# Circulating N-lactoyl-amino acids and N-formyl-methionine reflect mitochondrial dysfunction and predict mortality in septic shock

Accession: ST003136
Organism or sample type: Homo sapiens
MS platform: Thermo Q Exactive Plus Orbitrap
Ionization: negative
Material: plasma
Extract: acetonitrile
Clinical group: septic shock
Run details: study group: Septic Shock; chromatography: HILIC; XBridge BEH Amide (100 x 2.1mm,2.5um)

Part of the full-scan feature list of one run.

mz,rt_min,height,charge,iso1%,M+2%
286.039,4.43,2.3e5,-,-,-
195.063,4.43,2.3e5,-,-,-
527.286,4.43,2.2e5,1,34,-
150.023,4.43,2.1e5,-,-,-
325.077,4.43,1.8e5,-,-,-
235.022,4.43,1.7e5,-,-,-
318.101,4.43,1.6e5,-,-,-
301.057,4.43,1.5e5,-,-,-
257.070,4.43,1.4e5,-,-,-
408.133,4.43,1.4e5,-,-,-
223.020,4.43,1.1e5,-,-,-
112.999,4.43,1.1e5,-,-,-
260.150,4.43,9.3e4,-,-,-
174.077,4.45,5.6e5,-,-,-
156.067,4.45,5.2e5,-,-,-
172.062,4.45,4.9e5,-,-,-
259.130,4.45,4.0e5,-,-,-
213.088,4.45,3.8e5,-,-,-
159.048,4.45,2.7e5,-,-,-
211.072,4.45,2.4e5,-,-,-
249.113,4.45,2.2e5,-,-,-
359.135,4.45,2.0e5,-,-,-
308.117,4.45,1.7e5,-,-,-
215.010,4.45,1.4e5,-,-,-
128.072,4.45,1.3e5,-,-,-
267.124,4.45,1.2e5,-,-,-
181.010,4.45,1.0e5,-,-,-
156.996,4.45,9.4e4,-,-,-
212.023,4.47,8.7e5,-,-,-
219.077,4.47,6.2e5,-,-,-
363.081,4.47,4.1e5,-,-,-
261.055,4.47,3.0e5,-,-,-
331.090,4.47,2.8e5,-,-,-
433.121,4.47,2.3e5,-,-,-
99.007,4.47,1.7e5,-,-,-
300.084,4.47,1.6e5,-,-,-
217.108,4.47,1.6e5,-,-,-
170.083,4.47,1.5e5,-,-,-
196.047,4.47,1.2e5,-,-,-
74.025,4.49,1.4e6,-,-,-
98.025,4.49,1.3e6,-,-,-
112.052,4.49,1.2e6,-,-,-
465.112,4.49,1.1e6,1,28,-
444.137,4.49,6.9e5,-,-,-
359.055,4.49,6.0e5,-,-,-
181.014,4.49,5.5e5,-,-,-
152.996,4.49,4.0e5,-,-,-
392.066,4.49,4.0e5,-,-,-
227.129,4.49,3.5e5,-,-,-
342.106,4.49,3.0e5,-,-,-
175.061,4.49,2.5e5,-,-,-
124.002,4.49,2.5e5,-,-,-
365.071,4.49,1.8e5,-,-,-
341.027,4.49,1.6e5,-,-,-
237.077,4.49,1.5e5,-,-,-
319.045,4.49,1.3e5,-,-,-
84.951,4.49,1.2e5,-,-,-
218.020,4.49,1.1e5,-,-,-
324.065,4.49,1.0e5,-,-,-
337.054,4.49,8.8e4,-,-,-
309.100,4.51,1.7e6,1,9,-
211.082,4.51,1.5e6,1,6,-
381.151,4.51,7.5e5,1,38,-
312.130,4.51,6.7e5,-,-,-
293.105,4.51,5.5e5,-,-,-
317.051,4.51,4.8e5,-,-,-
308.104,4.51,4.5e5,-,-,-
275.071,4.51,4.4e5,-,-,-
82.954,4.51,4.1e5,-,-,-
249.079,4.51,4.0e5,-,-,-
321.130,4.51,3.9e5,-,-,-
320.116,4.51,3.4e5,-,-,-
234.019,4.51,3.4e5,-,-,-
194.067,4.51,3.3e5,-,-,-
157.051,4.51,2.4e5,-,-,-
242.065,4.51,2.3e5,-,-,-
207.051,4.51,2.0e5,-,-,-
330.083,4.51,2.0e5,-,-,-
119.017,4.51,2.0e5,-,-,-
252.089,4.51,1.9e5,-,-,-
165.077,4.51,1.9e5,-,-,-
239.092,4.51,1.5e5,-,-,-
302.055,4.51,1.5e5,-,-,-
259.155,4.51,1.4e5,-,-,-
269.103,4.51,1.3e5,-,-,-
335.079,4.51,1.2e5,-,-,-
255.035,4.51,1.2e5,-,-,-
236.971,4.51,1.2e5,-,-,-
406.045,4.51,1.1e5,-,-,-
183.052,4.51,9.8e4,-,-,-
102.056,4.53,1.0e6,-,-,-
282.005,4.53,9.1e5,-,-,-
310.119,4.53,7.6e5,-,-,-
100.077,4.53,6.2e5,-,-,-
268.997,4.53,4.9e5,-,-,-
126.056,4.53,4.3e5,-,-,-
116.929,4.53,3.5e5,-,-,-
143.035,4.53,3.4e5,-,-,-
137.036,4.53,2.8e5,-,-,-
339.110,4.53,2.8e5,-,-,-
243.099,4.53,2.7e5,-,-,-
262.019,4.53,2.7e5,-,-,-
270.135,4.53,2.0e5,-,-,-
204.088,4.53,1.9e5,-,-,-
380.137,4.53,1.9e5,-,-,-
220.082,4.53,1.9e5,-,-,-
233.057,4.53,1.9e5,-,-,-
197.057,4.53,1.7e5,-,-,-
174.041,4.53,1.5e5,-,-,-
323.116,4.53,1.5e5,-,-,-
231.992,4.53,1.5e5,-,-,-
379.996,4.53,1.4e5,-,-,-
257.114,4.53,1.3e5,-,-,-
193.054,4.53,1.1e5,-,-,-
370.136,4.53,1.1e5,-,-,-
116.973,4.53,1.1e5,-,-,-
394.135,4.53,1.1e5,-,-,-
297.979,4.53,1.0e5,-,-,-
189.495,4.53,9.5e4,-,-,-
290.034,4.53,8.3e4,-,-,-
280.104,4.53,8.1e4,-,-,-
389.109,4.55,8.0e5,1,17,-
222.135,4.55,6.8e5,1,10,-
176.056,4.55,6.1e5,-,-,-
150.040,4.55,5.0e5,-,-,-
285.062,4.55,4.8e5,1,18,-
278.093,4.55,4.7e5,-,-,-
185.013,4.55,3.5e5,-,-,-
199.018,4.55,3.4e5,-,-,-
300.112,4.55,3.2e5,-,-,-
215.129,4.55,2.8e5,-,-,-
363.123,4.55,2.0e5,-,-,-
230.047,4.55,1.9e5,-,-,-
155.046,4.55,1.7e5,-,-,-
340.125,4.55,1.6e5,-,-,-
337.095,4.55,1.6e5,-,-,-
191.093,4.55,1.2e5,-,-,-
306.101,4.55,1.2e5,-,-,-
257.139,4.55,1.0e5,-,-,-
229.072,4.55,9.0e4,-,-,-
77.021,4.57,1.2e6,-,-,-
146.046,4.57,1.0e6,-,-,-
326.074,4.57,9.3e5,-,-,-
311.061,4.57,8.6e5,-,-,-
304.085,4.57,7.6e5,-,-,-
247.063,4.57,6.1e5,-,-,-
365.120,4.57,5.9e5,-,-,-
120.996,4.57,5.5e5,-,-,-
383.167,4.57,4.1e5,-,-,-
213.113,4.57,1.9e5,-,-,-
179.021,4.57,1.7e5,-,-,-
296.099,4.57,1.6e5,-,-,-
239.030,4.57,1.5e5,-,-,-
372.151,4.57,1.4e5,-,-,-
208.976,4.57,1.1e5,-,-,-
184.062,4.57,9.5e4,-,-,-
367.136,4.59,1.5e6,1,18,-
222.098,4.59,1.3e6,1,9,-
82.030,4.59,1.0e6,-,-,-
354.094,4.59,6.4e5,-,-,-
374.113,4.59,5.7e5,-,-,-
327.066,4.59,5.1e5,-,-,-
102.020,4.59,4.9e5,-,-,-
88.004,4.59,4.7e5,-,-,-
159.030,4.59,3.6e5,-,-,-
279.035,4.59,2.3e5,-,-,-
310.065,4.59,2.3e5,-,-,-
106.066,4.59,2.2e5,-,-,-
342.141,4.59,1.8e5,-,-,-
372.097,4.59,1.8e5,-,-,-
307.084,4.59,1.7e5,-,-,-
95.025,4.59,1.3e5,-,-,-
145.014,4.59,1.2e5,-,-,-
223.009,4.59,1.1e5,-,-,-
281.126,4.59,1.1e5,-,-,-
432.162,4.59,1.0e5,-,-,-
165.030,4.59,8.1e4,-,-,-
147.030,4.61,1.3e6,-,-,-
129.019,4.61,1.2e6,-,-,-
259.013,4.61,5.7e5,-,-,-
132.996,4.61,5.2e5,-,-,-
211.001,4.61,4.5e5,-,-,-
287.041,4.61,4.0e5,-,-,-
310.107,4.61,3.5e5,2,27,-
255.088,4.61,2.8e5,-,-,-
132.030,4.61,1.8e5,-,-,-
150.056,4.61,1.6e5,-,-,-
238.072,4.61,1.2e5,-,-,-
152.006,4.61,1.2e5,-,-,-
235.082,4.61,1.1e5,-,-,-
235.046,4.61,8.7e4,-,-,-
90.010,4.61,8.1e4,-,-,-
539.139,4.63,1.6e6,1,23,9
100.041,4.63,1.0e6,-,-,-
128.035,4.63,8.7e5,-,-,-
412.039,4.63,8.1e5,1,16,10
437.034,4.63,7.4e5,1,16,-
113.061,4.63,7.1e5,-,-,-
127.051,4.63,5.7e5,-,-,-
283.166,4.63,5.6e5,-,-,-
